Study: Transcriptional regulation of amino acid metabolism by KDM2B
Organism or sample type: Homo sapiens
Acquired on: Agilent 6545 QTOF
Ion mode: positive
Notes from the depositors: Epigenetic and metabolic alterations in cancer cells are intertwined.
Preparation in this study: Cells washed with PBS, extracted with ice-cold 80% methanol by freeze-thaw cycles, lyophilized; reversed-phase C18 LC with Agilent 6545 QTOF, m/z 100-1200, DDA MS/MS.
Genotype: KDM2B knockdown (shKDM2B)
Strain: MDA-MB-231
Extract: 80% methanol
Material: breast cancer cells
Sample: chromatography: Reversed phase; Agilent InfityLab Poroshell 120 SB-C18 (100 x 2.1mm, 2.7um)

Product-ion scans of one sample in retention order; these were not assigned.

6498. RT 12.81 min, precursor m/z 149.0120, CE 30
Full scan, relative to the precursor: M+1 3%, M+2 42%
S > 20 %: m/z 56.8877 60.5014 64.1912 84.9605 106.4435 109.3331

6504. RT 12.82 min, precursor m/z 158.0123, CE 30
S > 20 %: m/z 102.0914
M 5–20 %: m/z 57.0709 84.9605
W ≤ 5 %: m/z 72.0452 116.1078

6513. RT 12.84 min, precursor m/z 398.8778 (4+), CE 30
S > 20 %: m/z 140.1431
M 5–20 %: m/z 141.1474 545.4930 601.5520 602.0568 658.1166 950.8375 1062.9542 1063.9685 1175.0646

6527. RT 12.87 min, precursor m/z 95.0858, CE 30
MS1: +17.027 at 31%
S > 20 %: m/z 55.0552 67.0552 69.9202 95.0861

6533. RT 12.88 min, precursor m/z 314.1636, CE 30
S > 20 %: m/z 282.1362 300.1479
M 5–20 %: m/z 91.0549 301.1514 314.1648
W ≤ 5 %: m/z 57.0705 72.0817 117.0738 149.0232 283.1414

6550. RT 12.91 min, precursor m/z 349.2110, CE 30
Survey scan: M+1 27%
S > 20 %: m/z 57.0709 189.1266 221.1171 232.1336 233.1165 245.1889 271.1708 331.2032 349.2117
M 5–20 %: m/z 165.0540

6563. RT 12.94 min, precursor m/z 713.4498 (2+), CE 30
S > 20 %: m/z 116.1077 158.1172
M 5–20 %: m/z 113.0602 159.1214 398.2536
W ≤ 5 %: m/z 127.0759 140.1441 380.2467 416.2623 783.0775

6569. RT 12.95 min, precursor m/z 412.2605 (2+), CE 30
S > 20 %: m/z 83.0496 144.1015
M 5–20 %: m/z 84.0812 102.0552 115.0752 142.1221
W ≤ 5 %: m/z 58.0661 127.0758 145.1059 398.2503

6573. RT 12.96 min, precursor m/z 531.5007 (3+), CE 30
S > 20 %: m/z 140.1430
M 5–20 %: m/z 141.1470 671.6175 1062.9551 1089.9852 1090.9757 1202.0851 1203.0918 1314.2324 1315.2334

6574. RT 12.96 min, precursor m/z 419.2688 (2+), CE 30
S > 20 %: m/z 83.0502 158.1172
M 5–20 %: m/z 98.0965 115.0751 116.1076 127.0757 159.1213
W ≤ 5 %: m/z 72.0816 84.0533 113.0600

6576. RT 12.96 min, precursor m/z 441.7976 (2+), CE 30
S > 20 %: m/z 83.0495 158.1171
M 5–20 %: m/z 84.0532 98.0966 115.0752 116.1076 127.0758 159.1215
W ≤ 5 %: m/z 99.0808 113.0600

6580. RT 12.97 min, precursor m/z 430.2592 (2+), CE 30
S > 20 %: m/z 83.0495 701.4131 702.4186
M 5–20 %: m/z 115.0763 158.1169 597.3777 598.3769
W ≤ 5 %: m/z 84.0533 116.0709 703.4240

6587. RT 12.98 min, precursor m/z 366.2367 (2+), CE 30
S > 20 %: m/z 83.0495 158.1172
M 5–20 %: m/z 98.0966 115.0752 116.1077 142.1223 159.1214
W ≤ 5 %: m/z 84.0534 113.0601 127.0757

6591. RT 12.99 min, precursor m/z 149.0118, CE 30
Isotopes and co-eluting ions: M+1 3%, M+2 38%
S > 20 %: m/z 84.9605
M 5–20 %: m/z 102.0220

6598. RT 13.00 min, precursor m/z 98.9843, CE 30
S > 20 %: m/z 98.9845
W ≤ 5 %: m/z 55.0552 56.0502 58.0659 70.0657 71.0499

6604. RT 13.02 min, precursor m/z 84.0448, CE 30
S > 20 %: m/z 56.0503 84.0447
M 5–20 %: m/z 55.0552
W ≤ 5 %: m/z 53.0394 56.9655 62.9633 63.9228 68.0254

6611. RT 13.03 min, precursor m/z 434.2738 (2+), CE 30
S > 20 %: m/z 71.0863 83.0495 85.1016 149.0231 158.1171
M 5–20 %: m/z 69.9786 89.0604 98.0964 115.0764 116.1077

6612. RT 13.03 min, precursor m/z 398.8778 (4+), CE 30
S > 20 %: m/z 140.1431
M 5–20 %: m/z 545.4917 601.5518 602.0566 657.6092 658.1237 1062.9567 1063.9746 1175.0798 1176.1049

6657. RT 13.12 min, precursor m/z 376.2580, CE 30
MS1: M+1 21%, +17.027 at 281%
S > 20 %: m/z 376.2620
M 5–20 %: m/z 293.1835 302.1847
W ≤ 5 %: m/z 57.0701 209.1292 292.2007 294.1862 303.1888 358.2455

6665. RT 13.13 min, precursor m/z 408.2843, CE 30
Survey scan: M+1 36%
S > 20 %: m/z 376.2625
M 5–20 %: m/z 377.2612
W ≤ 5 %: m/z 293.1880 302.1850 394.2737

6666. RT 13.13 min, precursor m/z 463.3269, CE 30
S > 20 %: m/z 88.1131 376.2625
M 5–20 %: m/z 58.0660 377.2615
W ≤ 5 %: m/z 57.0709 70.0662 71.0863 87.0920 89.1163 140.1440

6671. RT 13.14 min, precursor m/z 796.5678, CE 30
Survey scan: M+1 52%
S > 20 %: m/z 376.2627
M 5–20 %: m/z 377.2616
W ≤ 5 %: m/z 394.2733 421.3184

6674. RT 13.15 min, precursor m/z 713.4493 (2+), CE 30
S > 20 %: m/z 116.1078 158.1172
M 5–20 %: m/z 113.0600 159.1218
W ≤ 5 %: m/z 100.0760 114.0911 127.0759 140.1441 142.1223 446.2761

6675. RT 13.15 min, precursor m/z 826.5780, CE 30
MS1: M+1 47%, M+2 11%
S > 20 %: m/z 376.2627
M 5–20 %: m/z 377.2617
W ≤ 5 %: m/z 69.9761 74.0972 394.2735 408.2837

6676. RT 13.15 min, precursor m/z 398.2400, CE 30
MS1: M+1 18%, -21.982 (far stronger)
S > 20 %: m/z 398.2385
M 5–20 %: m/z 58.0660
W ≤ 5 %: m/z 140.1438 380.2675

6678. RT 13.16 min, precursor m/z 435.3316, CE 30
S > 20 %: m/z 60.0818 376.2619
W ≤ 5 %: m/z 57.0709 61.0849 71.0863 75.0271 85.1016 117.0739 135.0833 377.2615

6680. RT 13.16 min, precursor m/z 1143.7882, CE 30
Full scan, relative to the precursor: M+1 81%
S > 20 %: m/z 376.2627
M 5–20 %: m/z 377.2618
W ≤ 5 %: m/z 394.2656

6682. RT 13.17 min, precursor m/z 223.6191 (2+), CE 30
S > 20 %: m/z 207.6053 216.6124 217.1153
M 5–20 %: m/z 149.0233 208.1091 223.6205 226.0444
W ≤ 5 %: m/z 163.1109 225.6162 227.0209

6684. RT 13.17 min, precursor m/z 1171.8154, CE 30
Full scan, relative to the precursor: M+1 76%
S > 20 %: m/z 376.2563
M 5–20 %: m/z 377.2616 421.3183
W ≤ 5 %: m/z 84.0813 85.9162 394.2661 408.2837 533.3032 743.6469 856.7798

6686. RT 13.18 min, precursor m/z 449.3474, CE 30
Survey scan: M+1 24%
S > 20 %: m/z 74.0971
M 5–20 %: m/z 376.2613
W ≤ 5 %: m/z 75.1003

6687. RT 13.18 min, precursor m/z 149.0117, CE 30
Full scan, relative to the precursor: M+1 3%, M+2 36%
S > 20 %: m/z 74.7879 84.9603 109.4438
M 5–20 %: m/z 64.5965 66.6101 72.6963

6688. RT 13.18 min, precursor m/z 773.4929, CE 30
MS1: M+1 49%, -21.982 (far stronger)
S > 20 %: m/z 398.2386
M 5–20 %: m/z 399.2431
W ≤ 5 %: m/z 377.2625 378.2636 379.2709

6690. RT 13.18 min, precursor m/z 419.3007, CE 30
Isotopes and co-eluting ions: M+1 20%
S > 20 %: m/z 376.2624
M 5–20 %: m/z 377.2612
W ≤ 5 %: m/z 57.0705 71.0863 83.0496 85.1018 149.0229 158.1170 394.2734

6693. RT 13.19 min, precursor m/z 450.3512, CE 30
S > 20 %: m/z 74.0971 376.2624
W ≤ 5 %: m/z 75.1004 227.1274 394.2751

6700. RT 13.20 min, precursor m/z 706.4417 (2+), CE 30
S > 20 %: m/z 116.1078 158.1173
M 5–20 %: m/z 98.0968 113.0604 159.1218 446.2774
W ≤ 5 %: m/z 127.0759 398.2536 591.3862 603.3779

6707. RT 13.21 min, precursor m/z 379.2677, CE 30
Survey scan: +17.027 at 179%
S > 20 %: m/z 304.1925 379.2708
M 5–20 %: m/z 57.0705 294.1865 295.1934 303.1886 360.2559
W ≤ 5 %: m/z 210.1306 293.2099 296.1971

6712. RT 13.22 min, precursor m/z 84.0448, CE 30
S > 20 %: m/z 84.0454
M 5–20 %: m/z 55.0552 56.0503
W ≤ 5 %: m/z 53.0394 68.0249 71.9525

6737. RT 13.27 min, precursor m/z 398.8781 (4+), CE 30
S > 20 %: m/z 140.1433
M 5–20 %: m/z 141.1463 601.5542 602.0558 657.6091 658.1252 950.8406 1062.9557 1063.9779 1176.0978

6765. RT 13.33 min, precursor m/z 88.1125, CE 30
S > 20 %: m/z 70.0657
M 5–20 %: m/z 72.9987
W ≤ 5 %: m/z 56.0502 60.0818 69.0712 71.0692 72.0446

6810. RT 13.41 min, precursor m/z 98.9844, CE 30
S > 20 %: m/z 98.9845
W ≤ 5 %: m/z 55.0552 71.0499 83.0869

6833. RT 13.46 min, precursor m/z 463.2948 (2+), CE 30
S > 20 %: m/z 83.0502 89.0604 246.1713
M 5–20 %: m/z 71.0863 115.0764 116.1078 123.0804 127.0757 140.1441 142.1224

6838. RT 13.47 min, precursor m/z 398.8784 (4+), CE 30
S > 20 %: m/z 140.1429 601.5540
M 5–20 %: m/z 141.1469 602.0567 657.6089 658.1205 950.8285 1062.9590 1063.9705 1175.0765

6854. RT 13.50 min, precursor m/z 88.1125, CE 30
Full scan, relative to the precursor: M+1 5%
S > 20 %: m/z 70.0657
M 5–20 %: m/z 60.0818 72.9988
W ≤ 5 %: m/z 56.0502 69.0707 71.0499 72.0452

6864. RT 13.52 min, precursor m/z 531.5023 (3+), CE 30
S > 20 %: m/z 140.1430 1202.0817
M 5–20 %: m/z 141.1470 671.1226 727.1917 1062.9551 1089.9852 1203.1042 1314.2386 1315.2334

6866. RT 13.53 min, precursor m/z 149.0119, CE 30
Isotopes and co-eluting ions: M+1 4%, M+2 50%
S > 20 %: m/z 71.9126 84.9605 111.0433

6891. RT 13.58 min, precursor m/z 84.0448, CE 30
S > 20 %: m/z 56.0503 84.0454
M 5–20 %: m/z 55.0552
W ≤ 5 %: m/z 67.0552 71.9525

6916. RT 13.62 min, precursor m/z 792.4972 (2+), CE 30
S > 20 %: m/z 116.1069 158.1172
M 5–20 %: m/z 159.1213 398.2573
W ≤ 5 %: m/z 113.0605 127.0763 380.2427 416.2660 446.2732 555.3596

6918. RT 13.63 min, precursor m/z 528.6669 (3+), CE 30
S > 20 %: m/z 158.1179
M 5–20 %: m/z 116.1072 159.1217 398.2536 416.2623
W ≤ 5 %: m/z 113.0591 127.0745 140.1425 446.2761 573.3802

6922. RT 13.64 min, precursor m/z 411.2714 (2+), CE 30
S > 20 %: m/z 83.0503 158.1172
M 5–20 %: m/z 72.0817 98.0966 116.1077
W ≤ 5 %: m/z 84.0534 113.0602 115.0751 127.0759 159.1214

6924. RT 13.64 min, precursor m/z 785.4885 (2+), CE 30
S > 20 %: m/z 158.1172
M 5–20 %: m/z 116.1069 159.1214 398.2509 446.2738
W ≤ 5 %: m/z 113.0605 127.0762 380.2437 416.2659 591.3787

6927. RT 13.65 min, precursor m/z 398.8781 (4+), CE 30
S > 20 %: m/z 140.1432
M 5–20 %: m/z 141.1475 545.4907 601.5532 602.0570 657.6105 658.1237 950.8356 1062.9504 1063.9791

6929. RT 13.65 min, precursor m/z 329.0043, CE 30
S > 20 %: m/z 98.9845
M 5–20 %: m/z 174.9931 237.1134
W ≤ 5 %: m/z 57.0709 109.1014 123.0804 176.9904 181.0474 209.1174 265.1782

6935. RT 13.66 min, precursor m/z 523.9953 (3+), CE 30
S > 20 %: m/z 158.1179
M 5–20 %: m/z 116.0705 159.1204 398.2536 591.3862
W ≤ 5 %: m/z 113.0602 115.0753 127.0745 140.1425 416.2623

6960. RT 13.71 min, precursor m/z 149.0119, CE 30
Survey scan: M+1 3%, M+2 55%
S > 20 %: m/z 84.9604
M 5–20 %: m/z 116.0829 121.0278

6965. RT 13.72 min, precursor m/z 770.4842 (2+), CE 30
S > 20 %: m/z 116.1078 158.1173
M 5–20 %: m/z 113.0602 159.1213
W ≤ 5 %: m/z 115.0753 127.0759 140.1441 398.2536 416.2704 446.2761

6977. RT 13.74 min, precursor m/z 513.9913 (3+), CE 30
S > 20 %: m/z 116.1076 158.1171
M 5–20 %: m/z 140.1441 159.1214 591.3862
W ≤ 5 %: m/z 113.0602 123.0816 127.0759 142.1223 416.2623

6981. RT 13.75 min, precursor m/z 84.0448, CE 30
S > 20 %: m/z 56.0503 84.0454
M 5–20 %: m/z 55.0552
W ≤ 5 %: m/z 71.9525 78.9178

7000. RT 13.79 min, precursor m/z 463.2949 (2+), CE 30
S > 20 %: m/z 83.0496 89.0605 142.1228 246.1703
M 5–20 %: m/z 116.1067 127.0760 158.1180
W ≤ 5 %: m/z 84.0533 85.0288 115.0753

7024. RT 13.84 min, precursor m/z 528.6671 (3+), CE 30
S > 20 %: m/z 116.1069 158.1172
M 5–20 %: m/z 113.0604 159.1215
W ≤ 5 %: m/z 127.0760 142.1224 380.2467 398.2610 446.2722 665.4265

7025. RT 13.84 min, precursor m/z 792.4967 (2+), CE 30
S > 20 %: m/z 116.1069 158.1172
M 5–20 %: m/z 113.0604 159.1215
W ≤ 5 %: m/z 115.0755 127.0760 142.1223 398.2575 446.2715 603.3865

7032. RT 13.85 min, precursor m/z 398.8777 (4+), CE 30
S > 20 %: m/z 140.1429
M 5–20 %: m/z 141.1477 545.4868 601.5508 602.0587 657.6080 658.1193 1062.9557 1063.9773 1175.0763

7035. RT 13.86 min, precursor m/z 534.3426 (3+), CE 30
S > 20 %: m/z 116.1073 158.1179
M 5–20 %: m/z 113.0591 159.1195
W ≤ 5 %: m/z 115.0753 127.0759 184.0723 446.2761 665.4370 871.0120

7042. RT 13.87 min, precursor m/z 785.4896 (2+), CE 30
S > 20 %: m/z 158.1172
M 5–20 %: m/z 113.0603 116.1069 159.1216 446.2726
W ≤ 5 %: m/z 127.0761 398.2564 447.2765 591.3916 603.3838

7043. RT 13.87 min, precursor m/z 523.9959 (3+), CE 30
S > 20 %: m/z 158.1179
M 5–20 %: m/z 113.0591 116.1073 159.1226 446.2774 591.3852
W ≤ 5 %: m/z 127.0745 176.1270 506.9643 592.3969

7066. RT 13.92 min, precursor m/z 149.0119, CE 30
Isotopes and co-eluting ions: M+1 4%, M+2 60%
S > 20 %: m/z 69.9052 84.9603 121.0290
M 5–20 %: m/z 54.0852

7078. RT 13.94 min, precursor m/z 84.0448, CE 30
S > 20 %: m/z 84.0447
M 5–20 %: m/z 55.0552 56.0503
W ≤ 5 %: m/z 71.9525

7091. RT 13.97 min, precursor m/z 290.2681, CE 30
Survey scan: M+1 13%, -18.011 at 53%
S > 20 %: m/z 242.2480 290.2682
M 5–20 %: m/z 122.0816
W ≤ 5 %: m/z 57.0709 58.0659 74.0609 88.0763 106.0871 169.0870 272.2590

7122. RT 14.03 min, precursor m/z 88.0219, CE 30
S > 20 %: m/z 70.0661
M 5–20 %: m/z 60.0818 69.0706 72.9987
W ≤ 5 %: m/z 56.0507 68.0503

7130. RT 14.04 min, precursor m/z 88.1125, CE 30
S > 20 %: m/z 70.0662
M 5–20 %: m/z 56.0502 60.0818 72.9988
W ≤ 5 %: m/z 61.0116 68.0504 69.0707 71.0692 72.0452

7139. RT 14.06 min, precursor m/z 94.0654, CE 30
S > 20 %: m/z 94.0657
M 5–20 %: m/z 67.0552
W ≤ 5 %: m/z 53.0394 91.0552

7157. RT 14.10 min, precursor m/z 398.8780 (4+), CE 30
S > 20 %: m/z 140.1430 601.5504
M 5–20 %: m/z 141.1476 602.0614 657.6175 658.1181 1062.9629 1063.9736 1175.0681 1176.1204

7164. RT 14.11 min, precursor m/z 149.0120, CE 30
S > 20 %: m/z 84.9604 105.0337
W ≤ 5 %: m/z 58.9939 106.0374

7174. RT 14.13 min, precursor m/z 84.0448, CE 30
S > 20 %: m/z 56.0503 84.0447
M 5–20 %: m/z 55.0552
W ≤ 5 %: m/z 71.0334 71.9525

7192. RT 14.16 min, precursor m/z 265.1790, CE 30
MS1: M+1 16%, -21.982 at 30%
S > 20 %: m/z 57.0706 265.1783
M 5–20 %: m/z 95.0863 100.0762 133.1011 191.1060 209.1175 219.1749
W ≤ 5 %: m/z 81.0700 135.0446

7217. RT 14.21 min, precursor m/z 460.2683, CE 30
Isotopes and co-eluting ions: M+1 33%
S > 20 %: m/z 119.0853 135.0803
M 5–20 %: m/z 120.0887 230.2469
W ≤ 5 %: m/z 58.0659 69.0342 111.0444 129.0551 136.0835 147.0653

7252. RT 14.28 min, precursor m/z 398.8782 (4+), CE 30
S > 20 %: m/z 140.1431
M 5–20 %: m/z 141.1476 545.4927 601.5526 602.0583 658.1226 950.8307 1062.9546 1063.9747 1175.0660

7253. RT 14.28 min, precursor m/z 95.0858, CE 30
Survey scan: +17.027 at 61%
S > 20 %: m/z 55.0552 67.0551 95.0860
M 5–20 %: m/z 51.0462

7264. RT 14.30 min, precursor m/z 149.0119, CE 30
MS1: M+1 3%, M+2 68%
S > 20 %: m/z 84.9604 105.0338 121.0291
M 5–20 %: m/z 51.9416 147.1923

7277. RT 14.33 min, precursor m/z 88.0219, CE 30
S > 20 %: m/z 70.0662
M 5–20 %: m/z 56.0506 60.0817 69.0707 72.9987
W ≤ 5 %: m/z 55.0551 68.0504

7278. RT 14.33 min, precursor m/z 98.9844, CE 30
S > 20 %: m/z 98.9845
W ≤ 5 %: m/z 55.0552 58.0294 70.0657 71.0499 80.9739 83.0862

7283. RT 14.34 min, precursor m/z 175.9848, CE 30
S > 20 %: m/z 88.0222 114.9571 130.0327
M 5–20 %: m/z 84.9604 115.9644 116.9718 117.9801 132.9671 149.0234 161.9694

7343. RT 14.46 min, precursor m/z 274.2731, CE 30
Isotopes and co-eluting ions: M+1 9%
S > 20 %: m/z 274.2727
W ≤ 5 %: m/z 57.0705 71.9201 88.0763 109.1014 111.0810 123.1166 159.0815 163.1485 256.2638

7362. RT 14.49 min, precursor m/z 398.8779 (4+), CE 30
S > 20 %: m/z 140.1430
M 5–20 %: m/z 545.4928 601.5508 602.0570 657.6241 950.8383 1062.9506 1063.9600 1175.0756 1176.1078

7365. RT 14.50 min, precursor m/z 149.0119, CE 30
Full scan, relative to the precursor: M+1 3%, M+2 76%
S > 20 %: m/z 84.9603 105.0338
M 5–20 %: m/z 86.8874 107.0859

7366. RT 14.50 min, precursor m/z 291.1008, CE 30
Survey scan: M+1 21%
S > 20 %: m/z 121.0290 197.0596 291.1003
W ≤ 5 %: m/z 122.0318 169.0849 198.0634 219.1749 242.2478

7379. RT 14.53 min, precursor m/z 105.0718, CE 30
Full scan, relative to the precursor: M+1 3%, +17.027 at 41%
S > 20 %: m/z 60.0818 73.0461 91.0567 105.0700
M 5–20 %: m/z 53.0394 72.0498 90.0605
W ≤ 5 %: m/z 62.9832 97.9393

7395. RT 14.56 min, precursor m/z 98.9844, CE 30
S > 20 %: m/z 98.9845
W ≤ 5 %: m/z 55.0552 56.0586 58.0294 64.9808 69.0342 70.0657 71.0499 83.0862

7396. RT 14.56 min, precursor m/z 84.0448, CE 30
S > 20 %: m/z 84.0447
M 5–20 %: m/z 55.0552 56.0503
W ≤ 5 %: m/z 56.9655 67.0547

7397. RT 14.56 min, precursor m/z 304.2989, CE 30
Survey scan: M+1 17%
S > 20 %: m/z 212.2378 304.2986
M 5–20 %: m/z 58.0659 91.0551
W ≤ 5 %: m/z 57.0709 69.0707 70.9155 111.1178 223.2058 251.2003

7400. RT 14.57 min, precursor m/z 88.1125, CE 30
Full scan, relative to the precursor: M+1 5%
S > 20 %: m/z 70.0657
M 5–20 %: m/z 56.0503 72.9988
W ≤ 5 %: m/z 60.0818 68.0504 69.0707 72.0452

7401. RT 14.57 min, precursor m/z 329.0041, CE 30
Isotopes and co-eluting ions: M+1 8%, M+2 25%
S > 20 %: m/z 98.9846
M 5–20 %: m/z 174.9930
W ≤ 5 %: m/z 57.0709 71.0437 81.0707 83.0862 109.1014 137.0964 176.9881 191.1059

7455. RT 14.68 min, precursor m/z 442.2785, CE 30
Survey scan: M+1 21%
S > 20 %: m/z 147.0650 295.1169
M 5–20 %: m/z 107.0493 149.0592 219.1747 267.1213 296.1197 333.0748 351.1819
W ≤ 5 %: m/z 121.0291

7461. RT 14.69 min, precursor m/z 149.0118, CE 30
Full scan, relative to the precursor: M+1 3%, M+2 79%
S > 20 %: m/z 84.9603
M 5–20 %: m/z 70.0251 121.0291

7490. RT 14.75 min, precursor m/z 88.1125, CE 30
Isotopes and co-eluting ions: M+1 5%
S > 20 %: m/z 70.0657
M 5–20 %: m/z 60.0817 72.9988
W ≤ 5 %: m/z 56.0502 68.0504 69.0707 71.0692 72.0452

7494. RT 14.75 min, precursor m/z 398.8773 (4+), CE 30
S > 20 %: m/z 121.0285 140.1433
M 5–20 %: m/z 141.1454 305.0811 545.4927 601.5569 602.0587 657.6088 1062.9506 1063.9747

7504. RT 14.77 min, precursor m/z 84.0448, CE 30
S > 20 %: m/z 56.0503 84.0447
M 5–20 %: m/z 55.0552
W ≤ 5 %: m/z 71.9525

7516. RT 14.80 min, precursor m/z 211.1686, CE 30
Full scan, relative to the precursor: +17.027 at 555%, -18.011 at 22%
S > 20 %: m/z 85.0288 95.0862 97.1017 109.1014 211.1664
M 5–20 %: m/z 57.0708 69.0706 81.0707 83.0861 151.1487

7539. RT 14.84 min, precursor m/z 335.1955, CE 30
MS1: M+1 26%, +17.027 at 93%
S > 20 %: m/z 219.1747 247.1710
M 5–20 %: m/z 220.1777 248.1730
W ≤ 5 %: m/z 57.0708 95.0863 109.1014 123.0817 163.1129 191.0157

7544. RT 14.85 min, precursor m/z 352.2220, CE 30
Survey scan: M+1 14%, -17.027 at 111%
S > 20 %: m/z 219.1744 247.1710
M 5–20 %: m/z 248.1730
W ≤ 5 %: m/z 57.0709 83.0862 85.0311 95.0863 109.1014 123.0804 135.1161

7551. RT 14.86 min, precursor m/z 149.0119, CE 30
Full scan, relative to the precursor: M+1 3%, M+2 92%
S > 20 %: m/z 84.9605
M 5–20 %: m/z 71.9293 129.8640

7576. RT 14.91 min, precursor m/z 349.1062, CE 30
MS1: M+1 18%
S > 20 %: m/z 289.0855 331.0955 349.1064
M 5–20 %: m/z 307.0976 332.0979
W ≤ 5 %: m/z 95.0854 136.0626 170.0731 290.0909 333.0757

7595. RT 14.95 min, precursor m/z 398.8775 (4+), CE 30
S > 20 %: m/z 140.1431
M 5–20 %: m/z 141.1454 545.9885 601.5547 602.0597 657.6265 658.1227 950.8383 1062.9551 1175.0756

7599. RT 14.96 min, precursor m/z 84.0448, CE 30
S > 20 %: m/z 56.0503 84.0447
M 5–20 %: m/z 55.0552
W ≤ 5 %: m/z 53.0028 69.9218

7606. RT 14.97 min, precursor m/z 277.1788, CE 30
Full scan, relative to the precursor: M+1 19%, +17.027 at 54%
S > 20 %: m/z 235.1693 277.1777
M 5–20 %: m/z 57.0709 159.1179 161.0965 183.1170 221.1173 236.1714
W ≤ 5 %: m/z 177.0904 217.1578

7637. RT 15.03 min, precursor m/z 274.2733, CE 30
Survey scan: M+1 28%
S > 20 %: m/z 274.2727
M 5–20 %: m/z 57.0705 71.0863
W ≤ 5 %: m/z 69.0707 83.0862 95.0863 109.1014 123.1166 137.1330 256.2094

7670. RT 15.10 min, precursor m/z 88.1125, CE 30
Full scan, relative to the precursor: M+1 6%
S > 20 %: m/z 70.0662
M 5–20 %: m/z 56.0502 60.0818 72.9988
W ≤ 5 %: m/z 68.0504 69.0707 71.0153 72.0452

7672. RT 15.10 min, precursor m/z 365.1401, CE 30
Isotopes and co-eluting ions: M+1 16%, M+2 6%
S > 20 %: m/z 335.0912 351.1259
M 5–20 %: m/z 88.0764 291.1048 319.0631 321.1169 333.1161 336.1589 352.1266 365.1420

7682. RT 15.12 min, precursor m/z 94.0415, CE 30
S > 20 %: m/z 53.0394 61.0293 67.0547 72.0835 91.0543

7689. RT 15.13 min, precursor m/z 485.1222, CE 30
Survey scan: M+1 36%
S > 20 %: m/z 409.1069 410.1131
M 5–20 %: m/z 121.0291 333.0756
W ≤ 5 %: m/z 58.0659 140.1441 179.0334 427.1190 443.1099 485.1234

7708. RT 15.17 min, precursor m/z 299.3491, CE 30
S > 20 %: m/z 299.3502
W ≤ 5 %: m/z 57.0709 69.0708 83.0863 95.0863 97.1019 109.1014 133.1011 250.1539 283.0505

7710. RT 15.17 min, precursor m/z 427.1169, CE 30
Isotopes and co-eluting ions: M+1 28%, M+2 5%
S > 20 %: m/z 121.0290 333.0752 409.1063 427.1189
M 5–20 %: m/z 410.1127
W ≤ 5 %: m/z 117.0735 122.0315 334.0805

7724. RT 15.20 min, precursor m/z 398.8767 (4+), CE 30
S > 20 %: m/z 140.1432
M 5–20 %: m/z 141.1470 601.5547 602.0588 657.6265 658.1227 950.8383 1062.9623 1063.9747 1175.0756

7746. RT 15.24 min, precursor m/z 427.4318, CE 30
S > 20 %: m/z 121.0290 333.0754 409.1065
M 5–20 %: m/z 334.0806 410.1127
W ≤ 5 %: m/z 57.0710 71.0863 75.0271 117.0736 122.0315

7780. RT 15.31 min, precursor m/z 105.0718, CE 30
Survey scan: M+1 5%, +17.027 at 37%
S > 20 %: m/z 73.0461 91.0567
M 5–20 %: m/z 60.0818 71.0175 90.0605 105.0706
W ≤ 5 %: m/z 58.0659 72.9379

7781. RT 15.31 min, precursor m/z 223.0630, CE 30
S > 20 %: m/z 163.1109
M 5–20 %: m/z 73.0403 148.0478 149.0233 164.1157 223.0634
W ≤ 5 %: m/z 57.0709 107.0492 166.0585 207.0334

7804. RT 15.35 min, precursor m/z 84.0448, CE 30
S > 20 %: m/z 56.0503 84.0454
M 5–20 %: m/z 55.0552
W ≤ 5 %: m/z 80.8779

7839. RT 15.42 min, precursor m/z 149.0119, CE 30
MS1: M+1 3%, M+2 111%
S > 20 %: m/z 84.9602 121.0291
M 5–20 %: m/z 86.0274 110.0402

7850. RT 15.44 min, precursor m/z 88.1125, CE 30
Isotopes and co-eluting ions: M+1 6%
S > 20 %: m/z 70.0657
M 5–20 %: m/z 56.0504 60.0819 72.9987
W ≤ 5 %: m/z 69.0707 72.0452
